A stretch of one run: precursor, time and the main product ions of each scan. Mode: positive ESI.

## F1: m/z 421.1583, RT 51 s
<mz_array>146.062 160.073 188.070 204.064 222.074 223.077</mz_array>
<intensity_array>5 12 8 16 100 8</intensity_array>

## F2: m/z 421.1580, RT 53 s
<mz_array>146.059 152.073 160.074 188.070 189.074 204.059 205.097 216.087 222.073 223.073</mz_array>
<intensity_array>19 7 14 69 9 8 6 6 100 9</intensity_array>

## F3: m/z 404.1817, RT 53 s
<mz_array>136.076 146.061 154.086 164.071 182.081 183.085 188.071 200.091</mz_array>
<intensity_array>16 4 5 5 100 8 8 13</intensity_array>

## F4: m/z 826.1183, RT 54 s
<mz_array>146.061 188.070 189.074 205.096 540.007 622.029 623.031 624.037</mz_array>
<intensity_array>4 32 5 8 3 100 13 2</intensity_array>

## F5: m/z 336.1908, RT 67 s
<mz_array>146.059 188.068 258.158 263.117 273.125 274.129 300.172 301.157 318.179 319.184</mz_array>
<intensity_array>27 27 43 34 100 22 32 24 87 24</intensity_array>

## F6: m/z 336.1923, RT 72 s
<mz_array>188.068 215.121 258.161 259.167 273.122 274.129 300.170 301.154 318.181 319.189</mz_array>
<intensity_array>13 12 63 17 100 18 57 34 95 22</intensity_array>

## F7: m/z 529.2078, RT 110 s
<mz_array>232.109 233.113 250.120 251.123 254.116 266.133 276.100 315.128 367.064 490.070</mz_array>
<intensity_array>100 23 40 15 6 4 14 4 3 6</intensity_array>

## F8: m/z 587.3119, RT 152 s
<mz_array>130.089 192.067 225.084 271.098 301.072 302.073 303.071 319.090 558.012 559.022</mz_array>
<intensity_array>7 5 9 7 100 19 12 5 10 6</intensity_array>

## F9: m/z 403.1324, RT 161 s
<mz_array>120.082 137.095 140.070 154.122 164.107 178.094 182.117 183.120 292.065 403.133</mz_array>
<intensity_array>6 21 28 16 6 5 100 11 6 34</intensity_array>

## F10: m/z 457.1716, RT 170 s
<mz_array>241.132 257.130 281.129 285.125 300.124 314.123 327.132 328.136 350.146 395.173</mz_array>
<intensity_array>24 16 26 23 30 16 100 18 20 24</intensity_array>

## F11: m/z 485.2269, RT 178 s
<mz_array>180.102 181.106 294.148 295.157 296.163 350.199 363.208 408.203 423.227 424.229</mz_array>
<intensity_array>41 17 26 35 21 18 22 17 100 23</intensity_array>

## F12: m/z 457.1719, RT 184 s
<mz_array>257.128 281.130 285.124 286.128 300.123 309.123 327.133 328.137 335.150 395.170</mz_array>
<intensity_array>39 29 39 17 37 23 100 22 24 25</intensity_array>

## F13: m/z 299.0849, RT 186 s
<mz_array>167.065 211.125 213.048 214.055 221.104 222.113 226.056 255.094 256.097 299.086</mz_array>
<intensity_array>10 16 82 30 10 20 12 100 26 32</intensity_array>

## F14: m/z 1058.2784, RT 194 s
<mz_array>390.043 408.053 409.056 410.057 552.095 714.147 876.193 894.210 1056.264 1058.271</mz_array>
<intensity_array>9 100 20 9 25 17 14 12 32 29</intensity_array>

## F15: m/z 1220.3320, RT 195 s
<mz_array>390.044 408.055 552.094 553.095 714.151 715.154 876.197 877.206 1038.258 1220.335</mz_array>
<intensity_array>21 61 49 18 84 23 100 45 37 70</intensity_array>

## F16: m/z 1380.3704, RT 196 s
<mz_array>390.042 534.087 552.096 714.147 715.154 716.154 876.202 877.203 1038.251 1380.373</mz_array>
<intensity_array>21 18 20 100 31 13 71 21 31 37</intensity_array>

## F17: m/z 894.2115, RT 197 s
<mz_array>348.086 390.042 408.054 409.056 552.095 714.146 732.159 733.159 734.172 894.210</mz_array>
<intensity_array>10 9 100 19 15 6 22 10 18 37</intensity_array>

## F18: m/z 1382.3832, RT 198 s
<mz_array>408.049 552.095 714.147 715.148 876.202 877.204 1038.252 1039.260 1380.369 1382.399</mz_array>
<intensity_array>28 26 100 49 62 27 33 32 27 33</intensity_array>

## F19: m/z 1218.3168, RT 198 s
<mz_array>390.043 534.086 552.096 714.149 715.151 716.149 876.201 877.205 1038.255 1218.317</mz_array>
<intensity_array>25 19 21 100 36 11 55 22 18 62</intensity_array>

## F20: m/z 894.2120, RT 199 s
<mz_array>348.085 390.043 408.053 409.056 552.097 714.149 732.156 733.163 734.171 894.210</mz_array>
<intensity_array>13 12 100 22 13 5 35 12 11 36</intensity_array>

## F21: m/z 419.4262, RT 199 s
<mz_array>170.996 191.038 219.015 242.053 348.086 349.087 374.064 390.042 391.048 408.053</mz_array>
<intensity_array>12 16 12 15 66 21 49 100 21 21</intensity_array>

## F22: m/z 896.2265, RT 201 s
<mz_array>348.087 374.065 390.043 408.053 409.055 552.096 714.147 734.174 894.211 896.228</mz_array>
<intensity_array>15 12 26 100 24 35 23 28 17 43</intensity_array>

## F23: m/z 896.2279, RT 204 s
<mz_array>374.061 390.041 408.054 409.058 552.093 714.145 734.172 876.199 894.212 896.231</mz_array>
<intensity_array>11 33 100 33 27 30 31 15 18 31</intensity_array>

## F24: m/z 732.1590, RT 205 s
<mz_array>348.086 349.090 374.066 390.043 391.046 408.053 409.057 410.053 552.097 732.159</mz_array>
<intensity_array>42 9 16 13 3 100 21 5 6 24</intensity_array>

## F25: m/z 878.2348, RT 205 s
<mz_array>183.151 392.078 536.118 537.131 698.171 699.181 740.891 741.400 860.235 878.232</mz_array>
<intensity_array>15 17 100 18 79 18 34 19 18 74</intensity_array>

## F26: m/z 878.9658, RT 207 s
<mz_array>211.145 249.159 536.120 537.122 698.172 699.174 700.175 740.888 741.388 860.226</mz_array>
<intensity_array>12 13 100 30 86 46 11 23 15 14</intensity_array>

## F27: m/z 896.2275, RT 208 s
<mz_array>390.042 391.046 408.054 534.086 535.088 552.095 553.097 714.146 715.151 896.227</mz_array>
<intensity_array>94 18 35 44 13 43 12 100 40 71</intensity_array>

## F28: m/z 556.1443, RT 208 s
<mz_array>136.076 348.086 349.085 374.065 375.067 390.042 392.076 393.080 394.082 556.147</mz_array>
<intensity_array>3 60 7 20 9 5 100 23 5 38</intensity_array>

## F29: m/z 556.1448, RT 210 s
<mz_array>348.087 349.091 350.094 374.065 375.070 392.076 393.079 394.083 556.145</mz_array>
<intensity_array>57 11 2 23 4 100 24 3 43</intensity_array>

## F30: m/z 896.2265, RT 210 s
<mz_array>390.044 391.045 408.053 534.086 552.096 553.098 714.148 715.152 894.208 896.222</mz_array>
<intensity_array>68 19 54 26 41 16 100 39 18 44</intensity_array>

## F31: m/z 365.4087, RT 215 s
<mz_array>140.987 152.025 158.998 189.008 191.035 195.019 219.017 237.029 348.084 349.087</mz_array>
<intensity_array>19 18 42 23 32 18 40 37 100 35</intensity_array>

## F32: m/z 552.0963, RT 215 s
<mz_array>348.085 349.092 374.066 375.074 390.045 392.076 408.050 494.112 536.116 552.091</mz_array>
<intensity_array>67 3 100 3 10 86 7 6 5 8</intensity_array>

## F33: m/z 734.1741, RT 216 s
<mz_array>348.086 374.066 390.043 391.045 392.043 408.053 534.085 535.088 552.095 734.174</mz_array>
<intensity_array>13 9 100 23 7 26 23 7 16 38</intensity_array>

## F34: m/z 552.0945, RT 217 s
<mz_array>348.087 374.065 375.065 390.048 392.076 408.053 434.089 494.105 536.122 552.095</mz_array>
<intensity_array>54 100 10 21 81 15 9 10 17 20</intensity_array>

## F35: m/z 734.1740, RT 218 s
<mz_array>348.087 374.066 390.042 391.046 408.052 409.055 534.085 552.095 732.158 734.174</mz_array>
<intensity_array>28 26 100 23 62 15 15 23 7 35</intensity_array>

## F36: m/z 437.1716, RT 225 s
<mz_array>307.151 348.099 349.068 366.100 378.097 379.101 420.141 421.152 435.236 437.170</mz_array>
<intensity_array>6 6 12 11 100 12 34 12 6 6</intensity_array>

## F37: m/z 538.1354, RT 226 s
<mz_array>201.121 348.088 349.091 350.091 374.067 375.065 392.076 393.077 536.441 538.134</mz_array>
<intensity_array>7 55 14 6 53 14 52 9 14 100</intensity_array>

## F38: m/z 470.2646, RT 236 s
<mz_array>110.074 152.074 156.078 166.083 183.102 285.157 345.181 346.184 468.315 470.271</mz_array>
<intensity_array>18 9 26 12 10 12 100 27 16 33</intensity_array>

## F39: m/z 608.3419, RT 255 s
<mz_array>180.100 257.127 291.168 303.135 358.177 359.182 411.243 483.270 606.321 608.342</mz_array>
<intensity_array>26 11 12 24 48 33 11 12 13 100</intensity_array>

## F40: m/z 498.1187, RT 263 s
<mz_array>275.068 320.072 347.079 348.085 349.090 350.092 498.118</mz_array>
<intensity_array>2 3 49 100 18 4 58</intensity_array>

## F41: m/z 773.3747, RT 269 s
<mz_array>268.134 284.127 285.128 286.140 296.125 301.154 303.169 343.166 344.174 411.229</mz_array>
<intensity_array>23 100 20 14 14 21 17 23 23 23</intensity_array>

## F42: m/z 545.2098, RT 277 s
<mz_array>393.210 411.221 429.230 430.236 447.244 465.249 509.191 527.197 528.202 545.210</mz_array>
<intensity_array>21 57 62 15 47 21 25 100 26 43</intensity_array>

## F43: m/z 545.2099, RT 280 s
<mz_array>393.208 411.223 429.230 447.240 448.242 465.251 509.191 527.197 528.205 545.207</mz_array>
<intensity_array>27 73 76 64 17 29 32 100 31 35</intensity_array>

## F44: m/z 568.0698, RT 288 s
<mz_array>355.257 358.071 359.076 360.078 364.055 390.039 391.044 524.073 568.068</mz_array>
<intensity_array>2 100 22 3 3 11 2 3 72</intensity_array>

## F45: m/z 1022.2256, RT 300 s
<mz_array>129.102 337.254 355.262 356.267 373.272 374.277 375.277 391.282 392.285 431.274</mz_array>
<intensity_array>6 16 79 21 100 35 7 47 15 6</intensity_array>

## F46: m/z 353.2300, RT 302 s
<mz_array>105.073 149.138 175.149 185.131 201.170 273.185 283.151 335.218 351.215 353.231</mz_array>
<intensity_array>7 7 7 10 11 7 7 16 10 100</intensity_array>

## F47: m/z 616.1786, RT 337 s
<mz_array>495.285 498.154 557.159 558.166 559.161 560.173 593.294 614.175 614.233 616.176</mz_array>
<intensity_array>5 6 42 17 6 6 5 12 6 100</intensity_array>

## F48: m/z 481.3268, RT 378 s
<mz_array>93.073 138.133 147.886 149.096 167.103 184.075 242.256 352.689 479.283 481.328</mz_array>
<intensity_array>4 4 5 9 6 4 5 5 6 100</intensity_array>

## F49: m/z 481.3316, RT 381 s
<mz_array>123.108 149.104 173.134 301.169 335.205 381.172 397.744 463.316 479.313 481.328</mz_array>
<intensity_array>6 6 5 5 4 4 5 4 30 100</intensity_array>

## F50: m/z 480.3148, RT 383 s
<mz_array>116.993 123.003 149.095 165.155 239.100 266.943 385.093 407.067 463.334 480.314</mz_array>
<intensity_array>11 12 18 10 10 11 11 11 12 100</intensity_array>

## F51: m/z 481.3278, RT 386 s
<mz_array>111.029 135.121 137.031 149.101 169.108 187.154 217.149 447.695 479.312 481.325</mz_array>
<intensity_array>7 7 7 12 8 11 7 8 51 100</intensity_array>

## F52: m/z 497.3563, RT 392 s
<mz_array>104.108 109.103 125.001 149.095 184.074 185.076 314.281 478.333 479.321 497.358</mz_array>
<intensity_array>11 3 5 4 100 11 3 6 3 65</intensity_array>

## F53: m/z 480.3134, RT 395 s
<mz_array>144.087 165.095 203.181 211.024 221.131 295.982 313.198 323.208 347.143 480.315</mz_array>
<intensity_array>8 12 9 9 7 8 8 8 8 100</intensity_array>

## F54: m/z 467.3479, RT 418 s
<mz_array>136.079 149.095 151.075 155.008 165.053 165.131 165.969 203.177 464.299 467.348</mz_array>
<intensity_array>13 16 27 15 7 7 7 7 7 100</intensity_array>

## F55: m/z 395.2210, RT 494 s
<mz_array>148.961 149.011 161.009 170.994 173.011 174.991 177.002 185.011 189.004 191.003</mz_array>
<intensity_array>24 19 18 25 27 100 26 30 66 22</intensity_array>

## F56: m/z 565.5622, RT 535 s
<mz_array>133.025 281.293 282.281 283.280 299.302 309.322 310.312 311.316 327.341 328.339</mz_array>
<intensity_array>6 10 100 15 16 23 71 17 17 7</intensity_array>

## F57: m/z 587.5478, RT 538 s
<mz_array>177.009 179.145 184.891 188.942 275.065 281.019 301.155 336.199 393.206 587.545</mz_array>
<intensity_array>5 5 7 5 7 5 8 5 6 100</intensity_array>

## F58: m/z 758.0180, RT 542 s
<mz_array>115.079 175.126 233.173 429.285 447.296 506.341 563.380 621.432 679.467 758.021</mz_array>
<intensity_array>10 10 10 8 32 9 8 17 11 100</intensity_array>

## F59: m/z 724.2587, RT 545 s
<mz_array>241.199 433.129 667.202 668.204 669.198 670.198 683.234 684.235 685.227 686.236</mz_array>
<intensity_array>3 2 6 5 2 3 100 35 51 15</intensity_array>

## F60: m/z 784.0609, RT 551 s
<mz_array>157.122 175.133 233.173 313.200 389.253 447.292 563.375 621.414 679.455 737.504</mz_array>
<intensity_array>45 51 71 82 100 54 77 47 90 52</intensity_array>

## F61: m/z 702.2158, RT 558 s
<mz_array>223.064 285.010 299.061 355.072 356.071 359.026 371.098 372.101 373.077 429.091</mz_array>
<intensity_array>55 31 57 100 26 61 26 19 23 27</intensity_array>

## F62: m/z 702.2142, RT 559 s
<mz_array>167.053 223.064 285.010 299.061 341.016 355.070 356.074 357.065 359.030 429.088</mz_array>
<intensity_array>22 45 23 66 23 100 32 26 51 19</intensity_array>

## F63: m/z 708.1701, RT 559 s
<mz_array>176.066 215.958 299.062 301.061 302.059 356.067 357.070 362.071 432.080 708.166</mz_array>
<intensity_array>10 9 9 10 9 9 18 9 10 100</intensity_array>

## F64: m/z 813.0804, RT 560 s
<mz_array>175.129 389.253 447.293 505.331 563.375 621.418 679.470 737.489 738.501 795.543</mz_array>
<intensity_array>44 67 100 48 57 66 46 46 31 33</intensity_array>

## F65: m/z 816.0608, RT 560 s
<mz_array>186.123 389.246 447.293 505.333 563.394 621.417 622.421 679.450 737.503 816.060</mz_array>
<intensity_array>9 12 29 11 9 15 9 10 10 100</intensity_array>

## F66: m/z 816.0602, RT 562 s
<mz_array>117.089 313.202 389.254 505.336 621.415 622.413 681.036 737.528 796.575 816.062</mz_array>
<intensity_array>28 13 15 27 16 12 10 10 11 100</intensity_array>

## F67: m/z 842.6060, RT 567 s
<mz_array>175.136 233.169 447.290 505.339 563.374 564.381 621.421 679.449 737.498 795.548</mz_array>
<intensity_array>94 66 65 64 87 65 62 84 100 88</intensity_array>

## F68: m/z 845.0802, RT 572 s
<mz_array>175.130 284.818 389.250 447.294 505.331 563.376 622.423 679.460 795.552 845.085</mz_array>
<intensity_array>14 10 14 20 18 24 13 15 11 100</intensity_array>

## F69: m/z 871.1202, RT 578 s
<mz_array>175.132 233.176 331.205 389.252 447.292 505.330 563.376 621.421 679.459 795.547</mz_array>
<intensity_array>51 63 51 57 100 80 63 74 61 65</intensity_array>

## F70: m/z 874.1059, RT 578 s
<mz_array>313.200 389.252 447.288 505.332 563.375 621.424 679.458 737.500 795.543 874.104</mz_array>
<intensity_array>9 18 11 12 13 9 9 16 11 100</intensity_array>

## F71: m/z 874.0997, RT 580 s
<mz_array>255.154 389.249 447.288 505.332 621.429 622.430 679.462 737.496 738.510 874.100</mz_array>
<intensity_array>8 15 11 11 9 10 25 8 9 100</intensity_array>

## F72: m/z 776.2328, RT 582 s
<mz_array>223.065 285.011 299.062 300.065 355.070 356.073 357.067 359.029 371.099 429.088</mz_array>
<intensity_array>40 30 65 26 100 44 26 58 47 46</intensity_array>

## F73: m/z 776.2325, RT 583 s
<mz_array>223.064 281.052 285.009 299.061 355.070 356.070 359.030 371.102 373.081 429.087</mz_array>
<intensity_array>27 17 23 64 100 31 61 25 16 13</intensity_array>

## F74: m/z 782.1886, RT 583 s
<mz_array>190.905 223.066 285.810 301.059 342.775 355.068 356.068 357.062 506.829 782.188</mz_array>
<intensity_array>13 40 14 19 13 22 24 22 15 100</intensity_array>

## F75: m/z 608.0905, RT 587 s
<mz_array>175.136 197.113 233.172 331.199 389.251 409.260 447.294 448.292 505.347 563.378</mz_array>
<intensity_array>43 39 31 33 48 38 100 49 95 54</intensity_array>

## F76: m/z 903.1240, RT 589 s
<mz_array>175.132 233.175 389.249 447.297 505.336 563.381 621.417 679.463 795.535 903.122</mz_array>
<intensity_array>14 13 20 13 16 18 12 17 17 100</intensity_array>

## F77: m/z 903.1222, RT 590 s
<mz_array>175.136 447.296 505.337 563.381 564.382 621.415 679.462 737.503 795.552 903.121</mz_array>
<intensity_array>9 10 12 10 13 14 11 11 13 100</intensity_array>

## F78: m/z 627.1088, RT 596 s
<mz_array>380.238 389.249 438.297 447.293 448.312 505.330 563.380 564.377 621.418 624.028</mz_array>
<intensity_array>37 51 41 100 33 36 58 46 63 38</intensity_array>

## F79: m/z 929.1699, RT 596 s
<mz_array>117.090 233.175 389.250 390.249 505.335 563.374 621.419 679.448 738.511 795.554</mz_array>
<intensity_array>85 48 38 37 53 47 48 100 41 47</intensity_array>

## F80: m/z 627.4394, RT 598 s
<mz_array>331.210 389.249 438.290 447.298 467.316 505.338 563.373 621.427 622.420 624.034</mz_array>
<intensity_array>52 99 50 52 68 52 93 99 100 55</intensity_array>

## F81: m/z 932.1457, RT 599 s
<mz_array>331.209 447.294 505.339 621.418 679.465 680.466 737.497 739.512 795.542 932.141</mz_array>
<intensity_array>12 12 22 12 22 12 25 9 11 100</intensity_array>

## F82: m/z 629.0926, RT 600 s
<mz_array>389.251 390.256 438.293 447.298 505.331 524.355 563.377 621.420 622.429 629.094</mz_array>
<intensity_array>23 18 24 24 15 12 26 18 28 100</intensity_array>

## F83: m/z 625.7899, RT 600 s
<mz_array>233.175 447.292 478.987 540.003 541.010 563.374 621.424 622.030 623.031 624.036</mz_array>
<intensity_array>7 19 7 10 20 8 12 34 100 22</intensity_array>

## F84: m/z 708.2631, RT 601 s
<mz_array>651.211 652.214 653.207 667.237 668.243 669.237 670.242 685.257 687.249 708.273</mz_array>
<intensity_array>8 7 10 100 42 54 10 9 11 9</intensity_array>

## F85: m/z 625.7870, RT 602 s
<mz_array>291.915 331.951 414.979 478.987 505.332 540.000 541.003 622.028 623.031 624.040</mz_array>
<intensity_array>5 5 5 5 6 8 5 35 100 22</intensity_array>

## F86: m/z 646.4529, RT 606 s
<mz_array>175.131 233.175 380.257 389.250 447.296 496.332 505.332 563.379 621.413 622.424</mz_array>
<intensity_array>50 27 29 76 100 30 51 79 78 42</intensity_array>

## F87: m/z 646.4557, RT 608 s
<mz_array>115.078 117.091 389.247 438.285 447.289 467.309 505.332 563.380 621.418 622.421</mz_array>
<intensity_array>31 30 100 32 75 43 56 82 72 34</intensity_array>

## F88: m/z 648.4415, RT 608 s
<mz_array>380.243 389.250 409.269 447.296 505.340 525.346 563.375 564.377 621.418 648.439</mz_array>
<intensity_array>14 20 15 19 28 17 16 16 21 100</intensity_array>

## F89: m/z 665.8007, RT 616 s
<mz_array>136.059 175.132 351.233 389.253 409.266 438.287 447.292 505.334 563.375 621.416</mz_array>
<intensity_array>74 63 47 78 60 81 72 100 54 67</intensity_array>

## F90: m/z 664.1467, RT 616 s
<mz_array>117.091 136.061 389.252 409.262 438.792 447.293 505.335 506.336 563.373 621.421</mz_array>
<intensity_array>56 98 84 53 53 82 100 51 86 94</intensity_array>

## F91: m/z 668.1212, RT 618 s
<mz_array>331.213 389.253 447.297 448.295 467.307 505.331 563.376 621.419 622.020 668.119</mz_array>
<intensity_array>19 43 66 18 30 35 22 32 16 100</intensity_array>

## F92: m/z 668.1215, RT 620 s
<mz_array>389.254 438.288 447.289 467.307 467.820 496.326 505.333 563.366 621.425 668.119</mz_array>
<intensity_array>24 17 22 23 16 17 17 32 17 100</intensity_array>

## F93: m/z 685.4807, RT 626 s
<mz_array>117.093 389.248 438.288 447.292 467.315 505.336 563.374 621.419 622.426 679.458</mz_array>
<intensity_array>46 83 56 93 45 92 100 79 57 96</intensity_array>

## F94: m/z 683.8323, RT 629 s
<mz_array>313.197 389.249 438.286 447.295 505.332 554.374 563.372 621.422 679.464 680.466</mz_array>
<intensity_array>49 90 58 54 69 53 98 100 83 65</intensity_array>

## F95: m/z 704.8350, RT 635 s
<mz_array>117.090 175.134 380.242 389.253 447.295 496.330 505.330 545.375 621.422 679.469</mz_array>
<intensity_array>51 88 54 100 55 43 81 43 84 83</intensity_array>

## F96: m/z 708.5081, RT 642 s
<mz_array>439.200 495.269 551.329 552.334 607.390 608.392 663.456 706.146 706.481 706.817</mz_array>
<intensity_array>31 82 100 42 91 44 76 34 59 61</intensity_array>

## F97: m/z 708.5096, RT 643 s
<mz_array>439.202 495.266 496.269 551.329 552.330 607.391 608.396 663.455 664.455 706.481</mz_array>
<intensity_array>23 100 37 100 41 88 33 59 34 22</intensity_array>

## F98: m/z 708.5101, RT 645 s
<mz_array>495.266 496.264 551.331 552.331 607.389 608.392 663.452 664.457 706.150 706.480</mz_array>
<intensity_array>99 29 100 28 75 27 74 58 29 28</intensity_array>

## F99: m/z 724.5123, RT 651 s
<mz_array>175.133 389.249 447.289 467.324 467.816 496.332 505.333 526.348 563.382 679.453</mz_array>
<intensity_array>57 64 55 37 43 39 100 41 75 50</intensity_array>

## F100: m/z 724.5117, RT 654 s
<mz_array>117.093 175.133 233.179 389.251 438.787 447.293 467.300 505.336 563.376 679.463</mz_array>
<intensity_array>53 42 48 48 41 100 32 46 73 79</intensity_array>

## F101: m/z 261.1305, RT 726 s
<mz_array>133.072 148.111 158.075 161.097 161.130 162.106 190.090 259.166 259.195 261.130</mz_array>
<intensity_array>8 5 6 15 10 6 6 7 5 100</intensity_array>

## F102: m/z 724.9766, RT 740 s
<mz_array>582.017 681.955 683.955 685.948 701.960 702.963 703.958 704.958 711.956 713.955</mz_array>
<intensity_array>12 14 22 14 100 17 44 7 10 8</intensity_array>

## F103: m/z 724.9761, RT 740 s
<mz_array>582.013 602.011 681.958 683.956 685.948 701.962 702.964 703.959 704.966 711.959</mz_array>
<intensity_array>11 7 19 31 8 100 17 43 6 13</intensity_array>

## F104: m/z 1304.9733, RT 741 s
<mz_array>681.957 683.949 685.943 701.959 702.959 703.961 704.965 711.955 713.957 1304.964</mz_array>
<intensity_array>4 14 5 100 9 39 6 6 4 19</intensity_array>

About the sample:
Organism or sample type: Mus musculus
Acquired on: impact
Sample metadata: material: caecum tissue; method: C18 RP-UHPLC, Bruker Maxis Impact, positive ESI; extract: methanol-water (1:1); health: healthy
Study: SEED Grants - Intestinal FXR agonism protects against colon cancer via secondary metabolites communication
